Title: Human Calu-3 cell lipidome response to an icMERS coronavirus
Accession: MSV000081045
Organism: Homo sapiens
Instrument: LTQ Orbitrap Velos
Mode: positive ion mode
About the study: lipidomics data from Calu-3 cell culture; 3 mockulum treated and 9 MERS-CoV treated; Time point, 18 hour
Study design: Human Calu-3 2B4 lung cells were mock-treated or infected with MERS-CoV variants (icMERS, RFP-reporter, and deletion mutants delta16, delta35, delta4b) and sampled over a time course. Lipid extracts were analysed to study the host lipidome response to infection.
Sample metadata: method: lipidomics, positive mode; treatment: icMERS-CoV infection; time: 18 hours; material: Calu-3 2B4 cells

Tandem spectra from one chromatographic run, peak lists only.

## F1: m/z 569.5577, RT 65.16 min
569.5535 (999), 551.5673 (197), 552.4479 (178), 550.7399 (81), 533.5165 (40), 511.3234 (38), 457.2686 (37), 553.5341 (34), 509.3949 (30), 429.1781 (29)

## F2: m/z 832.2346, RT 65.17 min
355.0689 (999), 281.0504 (511), 221.0839 (494), 341.0169 (293), 415.0358 (236), 299.0608 (230), 149.0446 (229), 266.9984 (141), 285.0089 (135), 147.0654 (131)

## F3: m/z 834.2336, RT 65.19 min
355.0688 (999), 357.0667 (662), 221.0838 (646), 281.0503 (637), 356.0695 (486), 149.0445 (375), 299.0606 (278), 341.0166 (268), 283.0475 (258), 147.0653 (239)

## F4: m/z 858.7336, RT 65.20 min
184.0724 (999), 678.6726 (745), 815.5781 (226), 207.9963 (214), 312.3262 (142), 164.0075 (121), 167.9780 (108), 185.0749 (105), 717.6064 (98), 120.9655 (88)

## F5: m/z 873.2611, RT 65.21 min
184.0728 (999), 185.0762 (182), 186.0771 (92), 813.5787 (45)

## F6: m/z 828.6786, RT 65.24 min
184.0199 (999), 687.7297 (215)

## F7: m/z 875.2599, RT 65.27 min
815.6320 (999), 816.7139 (636), 601.5723 (106), 857.8096 (77), 831.5656 (71), 690.7122 (61), 856.7973 (54), 689.7374 (45), 733.7910 (45)

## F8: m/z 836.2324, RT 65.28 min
357.0666 (999), 221.0838 (622), 355.0687 (566), 283.0475 (463), 356.0691 (455), 281.0502 (453), 149.0444 (414), 223.0802 (387), 358.0668 (340), 282.0513 (316)

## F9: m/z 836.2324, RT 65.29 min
357.0672 (999), 355.0778 (537), 356.0648 (466), 792.6866 (402), 358.0646 (383), 359.0380 (293), 283.0303 (223), 505.1748 (161), 793.7069 (159), 281.0312 (157)

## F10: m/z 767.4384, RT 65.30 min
393.4229 (999), 375.4323 (420), 749.9052 (251), 340.0258 (205), 707.6846 (196), 708.7874 (187), 750.5570 (174), 669.7266 (95), 642.7151 (90), 620.7257 (78)

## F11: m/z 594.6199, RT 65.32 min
267.2675 (999), 295.2984 (981), 239.2363 (547), 323.3297 (524), 594.6146 (289), 536.5748 (68), 576.6054 (57), 296.3021 (54), 268.2707 (47), 300.3248 (45)

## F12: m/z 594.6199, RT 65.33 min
295.3085 (999), 267.2731 (911), 323.3688 (594), 239.2243 (382), 536.6718 (220), 328.3824 (183), 576.6970 (155), 300.3399 (154), 356.4229 (91), 577.6039 (76)

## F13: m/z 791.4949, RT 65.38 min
435.4254 (999), 606.5891 (688), 417.4055 (558), 321.9232 (238), 183.9628 (172), 773.8865 (167), 667.6511 (145), 649.6996 (117), 645.6284 (114), 605.6237 (99)

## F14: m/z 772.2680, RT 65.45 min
184.0727 (999), 221.0837 (629), 281.0501 (273), 225.0421 (247), 149.0444 (196), 207.0316 (174), 295.1022 (166), 239.0942 (136), 147.0652 (124), 299.0604 (114)

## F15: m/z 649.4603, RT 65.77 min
442.3596 (999), 443.3640 (421), 441.3783 (391), 592.4910 (257), 593.4789 (224), 386.3044 (96), 241.1418 (83), 348.2350 (51), 385.2932 (50), 347.2511 (49)

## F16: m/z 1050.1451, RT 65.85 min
525.5781 (999), 526.5811 (597), 524.5753 (469), 527.5847 (63)

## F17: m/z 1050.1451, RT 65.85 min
525.6691 (999), 524.9088 (809), 526.4929 (486)

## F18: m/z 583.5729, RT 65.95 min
583.5792 (999), 565.5654 (323), 566.5184 (156), 523.3359 (93), 244.1983 (47), 547.4352 (42), 511.5687 (35), 525.4066 (34), 191.1693 (32), 527.4456 (28)

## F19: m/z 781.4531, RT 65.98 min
407.4224 (999), 389.4546 (495), 408.3502 (353), 340.0402 (232), 390.4167 (181), 764.2510 (68), 723.5451 (46), 409.3812 (41)

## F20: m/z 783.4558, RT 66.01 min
409.4845 (999), 407.4002 (841), 766.2124 (519), 408.4067 (476), 389.4587 (456), 391.4683 (370), 724.5880 (186), 390.3925 (183), 723.5302 (164), 341.9979 (149)

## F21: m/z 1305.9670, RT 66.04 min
1288.2119 (999), 1245.9163 (455), 782.6675 (309), 671.6025 (264), 1246.7596 (257), 1270.2463 (242), 1192.2650 (230), 1234.1560 (227), 1262.2373 (215), 1247.9622 (199)

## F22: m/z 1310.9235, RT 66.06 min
1293.1664 (999), 700.6642 (437), 1251.1305 (431), 1292.0753 (339), 1294.1821 (305), 699.6525 (234), 698.7180 (200), 602.6383 (198), 787.4691 (193), 1223.2236 (183)

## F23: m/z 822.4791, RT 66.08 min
763.6353 (999), 183.9795 (646), 779.6098 (351), 804.7896 (236), 805.7404 (107), 762.8572 (86), 681.7258 (81), 804.1055 (78), 451.5220 (76), 423.4347 (66)

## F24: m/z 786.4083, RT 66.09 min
184.0727 (999), 786.4122 (923), 395.3503 (198), 339.2878 (90)

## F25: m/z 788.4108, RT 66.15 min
183.9507 (999), 647.7433 (745), 603.6058 (195), 770.8336 (140), 769.8067 (136), 393.4191 (71), 394.3831 (68), 729.7453 (64), 449.4255 (55), 727.9405 (53)

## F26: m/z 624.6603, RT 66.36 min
605.7806 (999), 606.7973 (536), 588.7417 (212), 607.7501 (90), 267.2975 (60), 323.4015 (50)

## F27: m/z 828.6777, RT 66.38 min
183.9687 (999), 810.7232 (139), 687.6417 (86), 811.6711 (53), 768.8069 (47)

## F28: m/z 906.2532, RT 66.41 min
184.0727 (999), 355.0685 (773), 341.0166 (730), 221.0837 (578), 281.0501 (440), 359.0271 (314), 429.0871 (246), 149.0444 (242), 225.0421 (214), 299.0605 (189)

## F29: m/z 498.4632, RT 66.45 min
480.4424 (999), 481.4027 (828)

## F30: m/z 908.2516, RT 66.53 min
355.0684 (999), 221.0836 (947), 184.0726 (917), 341.0163 (863), 281.0499 (619), 357.0664 (519), 343.0143 (492), 149.0443 (476), 342.0169 (429), 359.0271 (418)
